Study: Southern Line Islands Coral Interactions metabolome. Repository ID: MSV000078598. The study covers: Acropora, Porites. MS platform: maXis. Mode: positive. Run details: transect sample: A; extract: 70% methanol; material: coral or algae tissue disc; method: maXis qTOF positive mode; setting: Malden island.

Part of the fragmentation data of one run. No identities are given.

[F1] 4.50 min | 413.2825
121.043;0.57|126.009;0.86|127.029;0.92
152.949;0.43|163.114;0.84|191.137;0.65
230.133;0.88|253.091;0.88|253.186;0.18
254.909;0.18|264.878;0.76|277.944;0.73
293.067;0.73|299.160;0.49|299.890;0.90
300.894;0.75|301.136;0.84|308.929;0.84
313.117;0.80|319.250;0.65|332.857;0.61
337.382;0.86|339.044;0.35|353.158;0.25
353.884;0.90|354.851;0.47|358.848;0.82
359.244;0.78|362.143;0.63|362.279;0.80
365.149;0.80|367.210;1.00|394.659;0.47
396.349;0.49|397.138;0.14

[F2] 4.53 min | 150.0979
52.937;0.38|100.950;0.39|101.016;0.18
106.065;0.44|107.070;0.38|115.015;0.36
116.927;0.32|133.077;0.44|134.941;1.00
135.096;0.40

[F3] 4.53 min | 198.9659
95.084;0.21|107.043;0.20|116.929;0.34
120.945;0.23|122.949;0.18|125.017;0.26
127.032;0.27|127.077;0.23|133.063;0.29
134.943;0.14|135.941;0.24|138.040;0.19
138.955;0.19|140.959;0.46|141.076;0.13
141.163;0.07|143.166;0.21|150.952;0.28
156.962;1.00|158.964;0.27|159.067;0.20
167.075;0.22|168.972;0.28|174.971;0.24
174.981;0.30|175.973;0.28|176.983;0.32
177.976;0.19

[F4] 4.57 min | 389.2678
98.928;0.31|115.004;0.40|119.981;0.23
127.041;0.40|139.064;0.36|149.023;0.81
151.050;0.38|166.954;0.35|167.106;0.36
174.067;0.53|200.077;0.31|204.049;0.29
213.086;0.37|235.065;0.30|235.123;0.29
242.148;0.32|247.120;0.37|247.909;0.46
248.072;0.32|255.942;0.30|268.916;0.35
275.087;0.37|285.917;0.32|293.161;0.59
295.193;0.31|304.943;0.28|313.141;0.25
318.862;0.29|322.169;0.30|336.858;0.29
341.896;0.28|343.197;0.25|347.870;0.87
349.375;0.50|366.846;0.42|387.237;1.00

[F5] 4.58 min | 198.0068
90.921;0.37|116.985;0.43|120.950;1.00
121.122;0.19|122.952;0.40|136.978;0.31
137.975;0.33|138.956;0.92|139.953;0.40
140.957;0.37|144.919;0.36|156.079;0.31
156.963;0.61|156.995;0.53|157.065;0.12
157.205;0.16|158.969;0.66|172.998;0.26
174.978;0.84|175.968;0.36|176.973;0.33
178.917;0.35|183.027;0.36

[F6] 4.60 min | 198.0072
96.937;0.11|99.919;0.29|106.993;0.37
120.953;0.76|122.947;0.71|123.951;0.32
126.931;0.33|129.037;0.33|132.054;0.36
134.943;0.32|138.954;0.42|140.962;0.42
148.958;0.29|149.002;0.42|156.960;1.00
158.967;0.41|171.053;0.39|174.976;0.92
175.979;0.27|176.936;0.26|176.984;0.42
194.983;0.27

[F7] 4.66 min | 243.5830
113.060;0.36|126.137;0.39|127.077;0.32
140.144;1.00|141.149;0.46|149.143;0.33
150.066;0.58|153.124;0.28|160.945;0.15
164.924;0.38|178.997;0.32|180.901;0.22
180.976;0.36|185.922;0.38|186.096;0.30
188.972;0.19|196.920;0.31|198.992;0.25
201.883;0.36|206.022;0.24|207.112;0.36
207.130;0.33|212.016;0.35|213.162;0.25
215.029;0.31|224.103;0.13|226.178;0.37

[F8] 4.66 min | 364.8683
115.030;0.29|125.062;0.31|140.144;1.00
141.154;0.33|174.799;0.18|175.128;0.25
179.144;0.18|185.115;0.27|205.129;0.30
212.921;0.24|234.108;0.26|235.093;0.28
237.139;0.39|250.943;0.31|253.072;0.19
256.896;0.20|261.929;0.29|263.015;0.29
279.197;0.30|283.205;0.32|287.877;0.24
296.316;0.21|300.884;0.20|307.179;0.34
308.786;0.22|310.993;0.29|316.925;0.37
322.913;0.24|325.174;0.24|330.381;0.26
339.223;0.22|347.169;0.18|357.228;0.22
363.148;0.28

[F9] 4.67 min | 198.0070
106.890;0.15|106.993;0.20|113.965;0.19
116.931;0.68|116.972;0.07|118.961;0.19
120.954;0.17|122.949;0.39|136.972;0.20
138.949;0.32|138.963;0.54|139.957;0.20
140.957;0.42|145.942;0.27|146.971;0.24
149.937;0.21|154.984;0.20|156.965;0.23
157.977;0.11|158.100;0.10|158.968;0.31
174.883;0.20|174.969;1.00|175.986;0.21
176.973;0.16|179.122;0.10

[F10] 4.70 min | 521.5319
115.952;0.59|125.108;0.64|140.087;0.63
173.129;0.59|202.061;0.44|230.081;0.71
235.135;0.66|242.189;0.63|244.188;0.51
249.039;0.90|251.166;0.68|252.114;0.49
264.043;0.53|268.844;0.59|301.142;0.53
309.114;0.64|319.090;0.64|328.365;0.59
335.177;0.69|341.908;0.63|351.936;0.69
363.128;0.59|378.799;1.00|389.114;0.51
395.477;0.83|407.228;0.75|413.777;0.86
438.530;0.80|448.506;0.88|451.457;0.83
455.840;0.49|466.745;0.78|480.943;0.51
482.302;0.46|484.214;0.46|504.271;0.59

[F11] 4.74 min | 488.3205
125.093;0.66|134.096;0.75|144.070;0.84
203.115;0.77|218.078;0.75|245.128;0.67
259.137;0.56|282.756;0.56|283.302;0.75
293.193;0.62|308.824;0.57|325.177;0.66
331.152;0.61|333.801;0.57|334.864;0.66
360.799;0.66|372.150;0.56|375.868;0.77
378.191;0.56|386.821;0.70|395.358;0.67
397.840;0.56|409.170;0.67|413.261;0.79
414.182;0.56|414.276;0.57|428.857;0.59
429.837;0.56|429.878;0.57|446.910;0.69
453.283;0.59|454.252;0.64|464.886;0.69
470.274;0.98|470.300;1.00|486.117;0.69

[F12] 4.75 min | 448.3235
130.061;0.61|147.101;0.79|167.068;0.58
200.937;0.42|210.188;0.44|214.166;0.82
228.144;0.55|238.108;0.63|243.184;0.73
243.892;0.71|244.132;0.55|255.173;0.56
260.867;0.74|263.180;0.76|293.237;0.84
327.197;0.63|329.184;0.47|334.168;0.48
337.809;0.34|358.233;0.48|362.014;0.45
363.124;0.45|366.874;1.00|367.362;0.58
371.846;0.69|373.199;0.52|375.243;0.50
378.861;0.71|381.889;0.66|392.439;0.37
393.445;0.35|397.038;0.45|397.943;0.37
404.181;0.73|428.856;0.66|430.890;0.39

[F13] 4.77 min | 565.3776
128.037;0.73|187.091;0.86|202.064;0.71
215.137;0.75|223.106;0.57|257.135;0.75
258.148;0.61|298.213;0.64|302.152;0.79
305.148;0.57|311.256;0.88|312.177;0.59
347.261;0.70|351.144;0.86|362.131;0.91
364.434;0.59|384.105;0.82|384.842;0.59
397.772;0.75|397.827;0.61|425.244;0.50
436.906;0.52|442.410;0.71|458.083;0.70
459.797;0.57|463.260;0.84|470.054;0.75
471.315;0.52|472.720;0.59|477.140;0.75
478.036;0.52|560.250;0.95|563.269;0.70
563.312;1.00|563.370;0.57|563.421;0.61

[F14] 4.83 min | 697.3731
107.084;0.29|107.967;0.64|131.041;0.55
193.082;0.26|202.059;0.53|222.023;0.64
231.960;0.45|343.209;0.67|387.228;0.45
454.177;0.36|475.746;0.39|483.251;0.39
494.761;0.38|497.128;0.47|498.735;0.60
503.793;0.47|526.323;0.57|533.282;0.64
535.265;0.19|544.738;0.45|550.415;0.55
557.371;0.49|564.735;0.42|569.309;0.44
602.730;0.38|603.791;0.40|638.637;0.12
657.078;0.16|663.178;0.36|681.380;0.25
687.096;0.30|695.324;1.00

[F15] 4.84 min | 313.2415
126.039;0.63|152.949;0.55|176.937;0.70
181.075;0.43|183.111;0.43|184.114;0.67
185.106;0.79|186.123;0.51|198.137;0.82
199.164;0.07|212.114;0.48|213.889;0.63
216.968;0.60|227.113;0.61|229.125;0.57
231.890;0.76|238.886;0.55|248.759;0.64
249.064;0.46|251.788;0.15|252.911;1.00
253.139;0.48|254.099;0.93|256.889;0.57
258.896;0.69|259.926;0.60|262.915;0.36
264.898;0.85|268.203;0.58|276.903;0.58
278.897;0.31|294.915;0.70|296.080;0.49
296.189;0.49|299.890;0.48

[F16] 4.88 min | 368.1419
103.055;0.45|115.088;0.37|120.080;0.68
130.056;0.41|140.139;0.45|141.144;0.38
147.089;0.42|165.953;0.54|175.110;1.00
213.159;0.45|216.054;0.56|219.043;0.35
219.090;0.43|221.990;0.38|231.139;0.43
237.004;0.49|243.206;0.51|251.119;0.58
255.150;0.40|259.178;0.48|262.093;0.55
263.131;0.45|277.135;0.45|279.150;0.41
286.076;0.55|288.099;0.37|288.924;0.38
300.911;0.39|306.847;0.36|309.902;0.35
312.033;0.40|312.870;0.63|321.865;0.53
323.188;0.56|331.300;0.37|346.239;0.36

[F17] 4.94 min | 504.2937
52.915;0.43|134.026;0.38|181.047;0.39
194.131;0.66|213.164;0.34|232.909;0.34
239.011;0.53|243.087;0.43|273.330;0.55
280.184;0.42|284.166;0.42|292.831;0.58
295.083;1.00|296.195;0.35|332.111;0.45
333.193;0.35|348.961;0.49|381.304;0.37
405.213;0.30|407.098;0.33|408.859;0.31
409.415;0.43|412.129;0.45|414.866;0.61
415.263;0.36|424.812;0.36|426.512;0.58
431.248;0.46|433.264;0.37|433.322;0.36
435.824;0.47|444.828;0.36|446.836;0.42
486.243;0.43|487.249;0.37|502.452;0.42

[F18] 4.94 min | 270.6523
107.034;0.85|129.070;1.00|131.084;0.42
137.925;0.58|173.126;0.72|184.119;0.90
193.923;0.88|209.153;0.63|210.095;0.70
211.112;0.58|214.117;0.60|217.105;0.73
224.016;0.66|226.933;0.75|228.907;0.49
229.124;0.45|231.926;0.61|238.885;0.75
244.131;0.81|244.265;0.49|248.875;0.55
253.027;0.49|256.079;0.64|262.137;0.67

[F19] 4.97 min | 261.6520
133.066;0.47|138.963;0.31|144.094;0.27
145.104;0.32|159.117;0.42|162.132;0.39
164.949;0.26|171.105;0.41|172.072;0.26
172.930;0.28|178.005;0.40|179.981;0.41
183.957;0.28|188.105;0.36|197.076;0.36
199.144;0.33|199.962;0.30|201.954;0.30
213.953;0.37|215.011;0.27|216.116;0.26
217.062;0.37|219.930;0.34|220.908;0.35
223.130;0.28|226.125;0.29|226.934;0.37
229.131;0.44|231.136;0.31|232.888;0.38
235.108;0.39|236.935;0.48|242.917;0.30
244.934;1.00|252.921;0.27|253.129;0.27

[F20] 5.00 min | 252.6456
95.084;0.34|97.064;0.35|107.085;0.36
123.040;0.44|123.117;0.33|139.113;0.41
145.030;0.36|147.120;0.41|151.978;0.40
156.099;0.47|158.105;0.35|159.125;0.46
161.115;0.47|167.145;0.40|176.910;0.38
182.935;0.38|186.061;0.49|191.002;0.44
192.938;0.42|197.012;0.46|198.077;0.36
198.930;1.00|213.124;0.37|216.940;0.49
227.042;0.34|230.933;0.38|233.043;0.39
236.948;0.38|244.133;0.40|249.925;0.40
250.183;0.47

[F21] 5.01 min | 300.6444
135.119;0.58|153.040;0.63|164.960;0.85
169.016;0.75|187.974;0.71|189.073;0.83
194.908;1.00|197.093;0.61|198.930;0.61
221.767;0.97|221.883;0.71|222.138;0.71
225.153;0.63|227.090;0.92|231.112;0.95
231.935;0.86|237.157;0.78|239.073;0.78
241.004;0.97|244.128;0.54|244.306;0.58
245.122;0.75|249.061;0.64|250.939;0.63
253.132;0.85|260.928;0.98|262.138;0.81
265.997;0.80|269.923;0.75|282.900;0.63

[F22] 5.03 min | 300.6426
107.088;0.87|109.103;0.54|130.018;0.62
140.144;0.73|145.056;0.67|163.109;0.84
166.924;0.65|180.957;0.73|183.146;0.62
210.026;0.84|228.111;0.98|230.123;0.84
233.907;0.76|236.970;0.62|242.911;0.71
243.082;0.70|244.184;1.00|244.947;0.76
255.176;0.57|263.955;0.84|271.088;0.63
274.187;0.67|279.928;0.90|281.045;0.89
289.046;0.75|298.221;0.71

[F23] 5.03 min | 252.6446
101.952;0.50|111.104;0.33|119.053;0.34
123.077;0.31|133.113;0.46|137.132;0.45
141.954;0.47|143.000;0.36|152.949;0.41
167.920;0.55|173.095;0.39|177.159;0.48
196.108;0.40|198.932;1.00|199.917;0.52
206.036;0.36|209.148;0.44|210.009;0.41
214.918;0.37|216.944;0.46|218.928;0.31
231.142;0.33|235.946;0.51|236.899;0.47
246.182;0.26|249.171;0.39|251.122;0.31

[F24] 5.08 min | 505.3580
107.065;0.56|114.052;0.50|119.085;0.59
123.035;0.80|139.010;0.62|141.088;0.58
157.065;0.61|186.993;0.71|205.012;0.56
205.120;0.74|213.124;0.56|218.896;0.55
225.111;0.55|246.779;0.61|251.125;0.59
259.803;0.67|261.111;0.55|265.111;0.82
279.150;0.65|306.833;0.64|317.116;0.71
323.217;0.55|325.245;0.70|333.133;0.67
343.005;0.74|365.658;0.56|367.178;0.52
378.973;0.48|387.232;0.52|393.650;0.67
403.229;0.70|430.898;0.53|432.821;0.53
448.333;1.00|497.606;0.50|497.859;0.59

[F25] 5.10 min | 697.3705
157.100;0.29|162.132;0.26|233.171;0.29
267.118;0.25|288.174;0.33|292.106;0.34
320.243;0.20|332.058;0.29|347.158;0.36
361.147;0.22|412.288;0.36|437.172;0.34
445.371;0.26|458.782;0.22|481.057;0.32
482.118;0.29|488.300;0.30|489.325;0.26
500.524;0.41|502.775;0.23|507.122;0.20
528.188;0.23|546.969;0.27|558.005;0.30
562.203;0.20|587.334;0.23|598.281;0.30
620.965;0.23|631.744;0.25|633.081;0.23
642.687;0.25|648.295;0.25|654.355;0.29
687.195;0.20|687.894;0.19|695.322;1.00

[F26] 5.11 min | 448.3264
109.058;0.47|140.141;0.34|143.081;0.36
149.024;0.51|150.063;0.44|150.097;0.42
160.088;0.36|177.122;0.41|182.989;0.36
187.151;0.37|189.171;0.53|209.129;0.47
213.162;0.36|225.162;0.38|227.183;1.00
229.137;0.37|233.125;0.40|236.168;0.37
243.165;0.37|251.097;0.34|254.201;0.37
255.172;0.40|284.217;0.35|293.199;0.39
293.234;0.39|307.092;0.35|312.902;0.44
319.239;0.39|326.931;0.53|337.250;0.34
345.169;0.42|346.068;0.36|361.238;0.37
377.854;0.56|379.260;0.36|412.289;0.39

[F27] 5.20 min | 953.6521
107.969;0.06|198.790;0.11|300.117;0.07
429.259;0.05|430.293;0.08|438.208;0.10
445.383;0.06|484.362;0.06|488.299;1.00
489.298;0.22|490.296;0.08|491.304;0.11
507.319;0.08|521.284;0.06|587.724;0.07
607.321;0.07|630.194;0.08|681.623;0.06
682.226;0.08|698.353;0.06|708.191;0.09
747.266;0.09|773.140;0.08|776.359;0.12
796.239;0.10|811.424;0.09|813.359;0.13
817.075;0.07|822.090;0.09|825.283;0.08
828.528;0.10|851.121;0.05|860.688;0.07
880.154;0.10|905.974;0.10|937.407;0.07

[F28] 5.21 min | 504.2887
121.100;0.57|140.146;0.62|158.989;0.60
169.010;0.69|182.903;0.47|199.099;0.57
211.023;0.62|231.081;0.56|250.177;0.58
251.172;0.62|254.162;0.53|259.217;0.68
260.198;0.54|261.107;0.56|263.121;0.54
278.149;0.62|290.130;0.81|346.920;0.94
374.900;0.76|375.197;0.49|389.188;0.49
389.338;0.67|396.082;0.47|402.062;0.74
433.277;0.54|446.783;0.51|447.107;0.47
468.139;0.51|472.239;0.57|478.541;0.75
482.445;0.54|486.252;0.50|487.249;0.47
488.330;0.58|499.232;0.57|502.459;1.00

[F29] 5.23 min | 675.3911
91.056;0.42|107.969;0.46|109.105;0.41
123.110;0.33|127.037;0.36|137.001;0.44
147.089;0.41|149.133;0.36|159.118;0.38
161.132;0.62|163.058;0.54|163.119;0.44
171.116;0.42|173.126;0.42|175.111;0.33
175.146;0.39|189.129;0.54|199.149;0.70
201.973;0.33|203.143;0.34|214.171;0.36
215.174;0.37|218.910;0.36|239.175;0.35
241.196;1.00|250.176;0.38|258.934;0.34
259.201;0.85|296.188;0.33|307.195;0.34
335.220;0.34|351.252;0.59|352.254;0.34
418.661;0.34|448.821;0.47|617.185;0.38

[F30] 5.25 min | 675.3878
92.058;0.34|97.027;0.42|107.086;0.37
121.113;0.39|131.087;0.52|135.119;0.42
145.050;0.85|145.104;0.39|149.131;0.47
159.115;0.39|161.136;0.34|163.147;0.34
172.119;0.37|173.130;0.71|175.109;0.42
176.156;0.33|215.173;0.36|216.174;0.38
223.133;0.35|229.188;0.59|231.211;0.33
239.182;0.52|241.192;0.79|242.196;0.36
259.207;0.67|260.201;0.75|311.136;0.34
323.202;0.37|331.097;0.42|333.249;1.00
347.013;0.36|351.251;0.84|352.238;0.37
497.863;0.44|509.846;0.42|585.665;0.39

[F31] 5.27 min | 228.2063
104.954;0.40|116.933;0.48|116.967;0.43
120.955;0.38|123.011;0.39|128.062;0.45
135.877;0.05|138.960;0.86|139.964;0.41
140.110;0.29|141.966;0.41|155.989;0.52
156.032;0.43|156.973;1.00|163.022;0.43
163.910;0.33|166.962;0.27|171.097;0.44
172.111;0.26|172.930;0.45|174.985;0.35
176.793;0.14|180.061;0.63|187.099;0.39
194.905;0.36|202.936;0.50

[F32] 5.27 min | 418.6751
107.141;0.35|119.087;0.26|127.030;1.00
128.035;0.27|149.026;0.41|164.919;0.31
183.108;0.25|196.172;0.28|209.159;0.25
235.129;0.37|245.137;0.25|271.898;0.35
272.229;0.34|276.138;0.27|277.111;0.36
285.995;0.48|295.087;0.42|297.070;0.38
308.152;0.33|315.307;0.24|319.114;0.31
324.115;0.27|341.124;0.25|349.159;0.50
365.030;0.28|365.654;0.43|365.799;0.32
372.138;0.33|375.176;0.37|394.152;0.43
409.661;0.35|410.136;0.31|411.161;0.33

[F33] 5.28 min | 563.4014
104.106;1.00|114.904;0.43|127.012;0.43
132.075;0.44|184.076;0.78|185.076;0.38
186.993;0.46|189.089;0.46|232.903;0.38
241.062;0.36|250.170;0.83|267.134;0.59
321.180;0.38|325.159;0.57|329.903;0.48
335.195;0.48|352.256;0.67|363.207;0.41
368.201;0.62|376.250;0.42|384.108;0.57
398.852;0.52|404.805;0.45|412.013;0.57
417.058;0.58|418.140;0.57|419.961;0.45
429.205;0.43|457.469;0.49|470.826;0.43
497.020;0.50|522.171;0.41|525.441;0.41
529.029;0.38|533.585;0.46|561.890;0.42

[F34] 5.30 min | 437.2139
111.045;0.96|123.038;0.74|127.030;0.59
143.085;0.59|161.135;0.70|165.064;0.63
184.073;0.59|189.067;0.76|194.056;0.76
201.076;0.81|202.064;0.59|204.064;0.89
207.160;0.69|228.056;0.94|260.089;0.76
268.163;0.61|273.173;0.65|284.909;0.96
286.125;0.65|292.879;0.80|304.123;0.69
307.189;0.57|308.946;0.65|313.011;0.94
314.093;0.67|315.159;0.63|316.995;0.72
319.862;0.81|325.005;0.57|331.130;0.93
341.047;1.00|361.052;0.63|378.880;0.85
381.146;0.63|435.212;0.80|435.301;0.80

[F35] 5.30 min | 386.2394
104.946;0.25|122.092;0.21|130.968;0.25
139.003;0.23|150.969;0.21|153.094;0.25
159.047;0.25|179.031;0.28|182.196;0.27
183.067;1.00|184.080;0.22|197.971;0.23
199.897;0.22|201.078;0.23|207.120;0.26
216.171;0.23|217.925;0.27|219.084;0.84
220.094;0.25|221.030;0.24|231.099;0.21
231.953;0.22|231.987;0.21|235.068;0.28
237.097;0.28|244.131;0.24|249.101;0.27
253.053;0.21|254.096;0.21|278.131;0.33
299.135;0.32|303.048;0.35|332.881;0.29
345.195;0.24|366.237;0.21|384.198;0.21

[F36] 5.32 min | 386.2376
91.054;0.29|101.024;0.25|130.934;0.32
134.100;0.30|139.990;0.29|140.014;0.30
148.049;0.24|156.891;0.26|163.050;0.27
176.997;0.24|182.927;0.24|183.066;0.44
184.087;0.23|186.985;0.29|201.078;1.00
202.084;0.29|211.098;0.25|216.130;0.32
219.091;0.73|222.910;0.23|224.148;0.23
225.135;0.25|244.144;0.31|258.080;0.45
278.123;0.25|279.116;0.28|289.154;0.22
293.056;0.43|294.055;0.21|307.360;0.32
310.873;0.22|316.879;0.24|328.256;0.21
343.267;0.32|343.370;0.25|372.207;0.27

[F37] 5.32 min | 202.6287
92.961;0.62|101.946;0.47|102.944;0.36
114.957;0.44|123.119;0.58|125.019;0.43
132.059;0.37|132.096;0.33|133.065;0.63
133.971;0.42|134.082;0.44|153.070;0.31
163.118;0.45|166.954;0.32|170.052;0.36
180.989;0.41|183.069;1.00|184.070;0.36
184.968;0.29|185.028;0.45|192.951;0.42
201.077;0.64

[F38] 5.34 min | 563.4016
127.033;0.61|161.092;0.61|166.066;0.55
173.129;0.62|184.071;0.52|184.092;0.70
185.014;0.56|186.112;0.59|276.840;0.48
279.200;0.67|286.110;0.66|288.931;0.73
292.161;0.56|298.200;0.55|315.163;0.64
331.105;0.52|335.181;1.00|343.965;0.84
345.191;0.55|349.003;0.66|381.251;0.58
388.922;0.58|418.841;0.48|427.830;0.77
448.995;0.86|449.101;0.64|449.320;0.64
479.021;0.52|484.188;0.53|484.516;0.47
501.245;0.50|503.458;0.69|509.204;0.70
517.253;0.48|545.355;0.50|561.328;0.61

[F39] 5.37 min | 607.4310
125.057;0.80|130.848;0.78|164.924;1.00
175.136;0.55|184.073;0.95|184.100;0.73
185.952;0.48|192.062;0.58|205.052;0.52
237.148;0.55|243.057;0.50|275.127;0.82
279.270;0.55|301.129;0.52|303.149;0.77
313.152;0.67|349.271;0.70|350.832;0.48
374.897;0.62|385.280;0.63|398.857;0.58
405.302;0.63|414.855;0.55|430.490;0.58
447.912;0.48|448.030;0.85|475.199;0.52
492.841;0.53|504.741;0.82|505.398;0.77
508.787;0.53|512.214;0.63|520.772;0.67
547.412;0.60|570.963;0.60|604.990;0.95

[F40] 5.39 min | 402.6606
95.053;0.34|119.048;0.47|127.031;1.00
128.039;0.37|129.028;0.36|139.029;0.35
152.050;0.32|153.065;0.31|170.090;0.34
183.022;0.29|185.039;0.64|188.103;0.34
201.055;0.37|202.010;0.40|223.136;0.40
234.105;0.37|254.925;0.32|275.120;0.45
276.132;0.39|287.120;0.39|290.162;0.33
291.124;0.33|294.062;0.29|294.212;0.33
295.101;0.33|344.027;0.38|346.657;0.40
349.115;0.33|356.149;0.32|357.165;0.31
363.120;0.37|363.151;0.30|364.039;0.62
368.870;0.33|379.120;0.41|394.366;0.37
